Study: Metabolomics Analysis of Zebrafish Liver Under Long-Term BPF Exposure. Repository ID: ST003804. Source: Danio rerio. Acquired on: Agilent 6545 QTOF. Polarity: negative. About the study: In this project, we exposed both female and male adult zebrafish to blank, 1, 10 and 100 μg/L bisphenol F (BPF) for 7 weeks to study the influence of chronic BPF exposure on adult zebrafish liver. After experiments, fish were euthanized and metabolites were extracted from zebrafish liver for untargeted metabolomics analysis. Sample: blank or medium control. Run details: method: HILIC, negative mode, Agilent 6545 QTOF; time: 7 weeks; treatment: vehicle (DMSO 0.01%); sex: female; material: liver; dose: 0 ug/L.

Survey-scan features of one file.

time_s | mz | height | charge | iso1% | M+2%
278 | 370.0 | 3.7e2 | - | - | -
279 | 138.0 | 7.0e2 | - | - | -
279 | 230.1 | 5.4e2 | - | - | -
279 | 496.1 | 5.2e2 | - | - | -
279 | 89.0 | 4.4e2 | - | - | -
280 | 209.0 | 5.5e2 | - | - | -
280 | 115.1 | 5.2e2 | - | - | -
280 | 155.0 | 4.5e2 | - | - | -
280 | 157.1 | 3.2e2 | - | - | -
281 | 322.0 | 6.2e2 | - | - | -
282 | 361.0 | 6.8e2 | - | - | -
282 | 361.0 | 6.0e2 | - | - | -
282 | 217.1 | 5.3e2 | - | - | -
282 | 102.1 | 5.0e2 | - | - | -
282 | 359.0 | 4.7e2 | - | - | -
282 | 377.0 | 4.5e2 | - | - | -
282 | 402.0 | 4.3e2 | - | - | -
282 | 323.0 | 3.7e2 | - | - | -
282 | 173.1 | 3.6e2 | - | - | -
282 | 87.0 | 3.3e2 | - | - | -
282 | 237.1 | 3.2e2 | - | - | -
283 | 370.9 | 5.4e2 | - | - | -
283 | 99.0 | 5.2e2 | - | - | -
283 | 89.0 | 5.2e2 | - | - | -
283 | 358.2 | 5.0e2 | - | - | -
283 | 413.9 | 4.6e2 | - | - | -
283 | 163.0 | 4.6e2 | - | - | -
283 | 492.9 | 4.1e2 | - | - | -
283 | 229.1 | 4.1e2 | - | - | -
283 | 333.9 | 3.2e2 | - | - | -
284 | 415.9 | 5.7e2 | - | - | -
284 | 473.8 | 4.8e2 | - | - | -
284 | 440.9 | 4.5e2 | - | - | -
284 | 117.0 | 4.2e2 | - | - | -
285 | 241.1 | 5.6e2 | - | - | -
285 | 304.1 | 3.6e2 | - | - | -
286 | 167.9 | 3.5e2 | - | - | -
288 | 176.9 | 5.6e2 | - | - | -
288 | 174.9 | 4.9e2 | - | - | -
288 | 256.2 | 3.5e2 | - | - | -
290 | 169.9 | 4.9e2 | - | - | -
292 | 117.0 | 4.0e2 | - | - | -
292 | 363.1 | 2.9e2 | - | - | -
293 | 158.0 | 5.9e2 | - | - | -
293 | 79.0 | 3.8e2 | - | - | -
293 | 397.9 | 3.7e2 | - | - | -
293 | 78.0 | 3.2e2 | - | - | -
294 | 518.8 | 5.7e2 | - | - | -
294 | 492.9 | 4.8e2 | - | - | -
294 | 383.7 | 4.4e2 | - | - | -
294 | 311.2 | 3.9e2 | - | - | -
294 | 395.9 | 3.1e2 | - | - | -
294 | 517.9 | 2.5e2 | - | - | -
295 | 416.9 | 4.6e2 | - | - | -
296 | 370.9 | 6.8e2 | - | - | -
296 | 327.0 | 6.7e2 | - | - | -
296 | 470.2 | 6.6e2 | - | - | -
296 | 209.0 | 6.3e2 | - | - | -
296 | 476.8 | 5.9e2 | - | - | -
296 | 216.1 | 5.7e2 | - | - | -
296 | 413.9 | 4.4e2 | - | - | -
296 | 470.7 | 3.5e2 | - | - | -
296 | 237.1 | 2.9e2 | - | - | -
297 | 220.0 | 7.0e2 | - | - | -
297 | 138.0 | 5.0e2 | - | - | -
297 | 157.1 | 3.7e2 | - | - | -
297 | 233.9 | 2.9e2 | - | - | -
298 | 601.3 | 6.8e2 | - | - | -
298 | 110.0 | 6.3e2 | - | - | -
298 | 350.1 | 3.5e2 | - | - | -
298 | 373.0 | 3.4e2 | - | - | -
298 | 187.1 | 2.8e2 | - | - | -
299 | 162.9 | 5.7e2 | - | - | -
299 | 256.2 | 3.4e2 | - | - | -
299 | 233.1 | 3.2e2 | - | - | -
299 | 88.0 | 2.9e2 | - | - | -
300 | 215.0 | 5.7e2 | - | - | -
301 | 105.0 | 6.4e2 | - | - | -
301 | 157.1 | 3.2e2 | - | - | -
302 | 229.1 | 3.0e2 | - | - | -
304 | 294.1 | 4.4e2 | - | - | -
304 | 140.0 | 4.4e2 | - | - | -
305 | 89.0 | 5.7e2 | - | - | -
305 | 311.9 | 5.2e2 | - | - | -
305 | 165.0 | 3.6e2 | - | - | -
306 | 133.0 | 5.2e2 | - | - | -
306 | 199.8 | 4.5e2 | - | - | -
306 | 136.9 | 4.2e2 | - | - | -
306 | 242.1 | 3.8e2 | - | - | -
306 | 318.1 | 3.6e2 | - | - | -
306 | 300.0 | 2.8e2 | - | - | -
306 | 459.2 | 2.7e2 | - | - | -
307 | 314.9 | 4.5e2 | - | - | -
307 | 226.0 | 4.5e2 | - | - | -
308 | 257.8 | 6.7e2 | - | - | -
308 | 246.1 | 4.1e2 | - | - | -
308 | 71.0 | 3.9e2 | - | - | -
309 | 332.9 | 4.1e2 | - | - | -
309 | 364.9 | 3.4e2 | - | - | -
310 | 113.0 | 5.6e2 | - | - | -
